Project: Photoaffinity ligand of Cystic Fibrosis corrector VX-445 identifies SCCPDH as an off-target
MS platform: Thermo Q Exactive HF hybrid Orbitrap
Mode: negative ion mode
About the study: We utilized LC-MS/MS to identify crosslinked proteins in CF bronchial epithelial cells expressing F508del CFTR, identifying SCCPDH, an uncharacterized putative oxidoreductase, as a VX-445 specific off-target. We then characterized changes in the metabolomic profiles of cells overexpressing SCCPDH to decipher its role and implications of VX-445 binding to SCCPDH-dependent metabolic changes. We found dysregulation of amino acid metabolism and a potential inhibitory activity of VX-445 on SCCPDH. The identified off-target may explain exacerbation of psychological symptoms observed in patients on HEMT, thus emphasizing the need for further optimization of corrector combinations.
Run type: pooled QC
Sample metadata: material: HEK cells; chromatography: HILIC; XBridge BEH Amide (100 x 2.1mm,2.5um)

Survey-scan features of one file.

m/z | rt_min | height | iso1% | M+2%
445.085 | 1.21 | 5.4e4 | 35 | -
613.113 | 1.21 | 4.7e4 | 45 | -
567.089 | 1.21 | 4.2e4 | 47 | -
321.210 | 1.21 | 4.0e4 | - | -
376.024 | 1.21 | 3.5e4 | - | -
250.145 | 1.21 | 3.2e4 | - | -
597.082 | 1.21 | 3.1e4 | - | -
733.138 | 1.21 | 3.0e4 | - | -
93.019 | 1.21 | 2.9e4 | - | -
688.132 | 1.21 | 2.7e4 | - | -
465.304 | 1.21 | 2.4e4 | - | -
293.179 | 1.22 | 1.9e5 | 18 | -
803.199 | 1.22 | 1.8e5 | - | -
389.077 | 1.22 | 1.8e5 | 24 | 18
877.218 | 1.22 | 1.2e5 | 83 | 67
170.027 | 1.22 | 6.9e4 | - | -
376.052 | 1.22 | 6.5e4 | - | -
583.120 | 1.22 | 4.4e4 | - | -
463.096 | 1.22 | 4.2e4 | - | -
539.094 | 1.22 | 4.1e4 | - | -
323.172 | 1.22 | 2.9e4 | - | -
575.070 | 1.22 | 2.8e4 | - | -
599.061 | 1.22 | 2.5e4 | - | -
435.082 | 1.22 | 1.5e5 | 26 | 17
581.050 | 1.22 | 1.1e5 | 51 | 36
195.999 | 1.22 | 7.6e4 | - | -
316.074 | 1.22 | 5.7e4 | - | -
346.031 | 1.22 | 5.4e4 | - | -
98.949 | 1.22 | 5.2e4 | - | -
347.029 | 1.22 | 3.2e4 | - | -
101.933 | 1.22 | 2.5e4 | - | -
565.287 | 1.22 | 2.4e4 | - | -
345.032 | 1.23 | 2.4e5 | - | -
285.065 | 1.23 | 1.9e5 | - | -
372.065 | 1.23 | 1.6e5 | - | -
431.032 | 1.23 | 1.1e5 | - | -
585.099 | 1.23 | 8.5e4 | - | -
167.019 | 1.23 | 7.7e4 | - | -
523.062 | 1.23 | 6.7e4 | 42 | -
74.991 | 1.23 | 5.1e4 | - | -
509.027 | 1.23 | 4.9e4 | - | -
659.119 | 1.23 | 4.9e4 | - | -
337.205 | 1.23 | 4.0e4 | - | -
487.020 | 1.23 | 3.6e4 | - | -
433.030 | 1.23 | 3.3e4 | - | -
295.155 | 1.23 | 2.6e4 | - | -
358.013 | 1.23 | 2.6e4 | - | -
373.063 | 1.23 | 1.2e5 | - | -
269.212 | 1.23 | 7.5e4 | - | -
479.213 | 1.23 | 7.4e4 | 27 | -
421.047 | 1.23 | 6.7e4 | - | -
505.051 | 1.23 | 5.9e4 | - | -
279.163 | 1.23 | 4.9e4 | - | -
247.044 | 1.23 | 4.6e4 | - | -
479.017 | 1.23 | 4.0e4 | - | -
316.986 | 1.23 | 2.6e4 | - | -
255.233 | 1.23 | 2.5e4 | - | -
309.175 | 1.23 | 1.0e5 | - | -
299.259 | 1.23 | 7.4e4 | - | -
226.007 | 1.23 | 6.0e4 | - | -
553.251 | 1.23 | 5.4e4 | - | -
255.197 | 1.23 | 3.8e4 | - | -
528.070 | 1.23 | 3.4e4 | - | -
553.036 | 1.23 | 2.9e4 | - | -
282.995 | 1.23 | 2.9e4 | - | -
327.254 | 1.23 | 2.8e4 | - | -
150.988 | 1.23 | 2.7e4 | - | -
595.102 | 1.23 | 2.6e4 | - | -
464.222 | 1.24 | 4.0e4 | - | -
579.069 | 1.24 | 3.4e4 | - | -
501.052 | 1.24 | 3.2e4 | - | -
283.264 | 1.24 | 3.2e4 | - | -
571.047 | 1.24 | 3.1e4 | - | -
660.119 | 1.24 | 3.1e4 | - | -
293.050 | 1.24 | 3.0e4 | - | -
311.223 | 1.24 | 2.8e4 | - | -
569.024 | 1.24 | 2.7e4 | - | -
537.018 | 1.24 | 2.6e4 | - | -
208.097 | 1.24 | 2.5e4 | - | -
357.014 | 1.24 | 9.5e4 | - | -
497.028 | 1.24 | 6.0e4 | - | -
465.074 | 1.24 | 4.6e4 | - | -
227.004 | 1.24 | 4.2e4 | - | -
586.100 | 1.24 | 3.2e4 | - | -
262.995 | 1.24 | 2.5e4 | - | -
433.012 | 1.25 | 1.7e5 | 27 | 31
417.210 | 1.25 | 1.2e5 | 22 | -
421.030 | 1.25 | 7.0e4 | - | -
951.237 | 1.25 | 5.8e4 | 94 | -
316.057 | 1.25 | 5.7e4 | - | -
169.833 | 1.25 | 4.9e4 | - | -
509.010 | 1.25 | 4.4e4 | - | -
551.033 | 1.25 | 2.6e4 | - | -
525.255 | 1.25 | 2.6e4 | - | -
271.228 | 1.25 | 1.2e5 | 18 | -
511.080 | 1.25 | 1.1e5 | 33 | 27
391.161 | 1.25 | 6.8e4 | - | -
283.191 | 1.25 | 3.7e4 | - | -
155.143 | 1.25 | 3.3e4 | - | -
207.139 | 1.25 | 3.1e4 | - | -
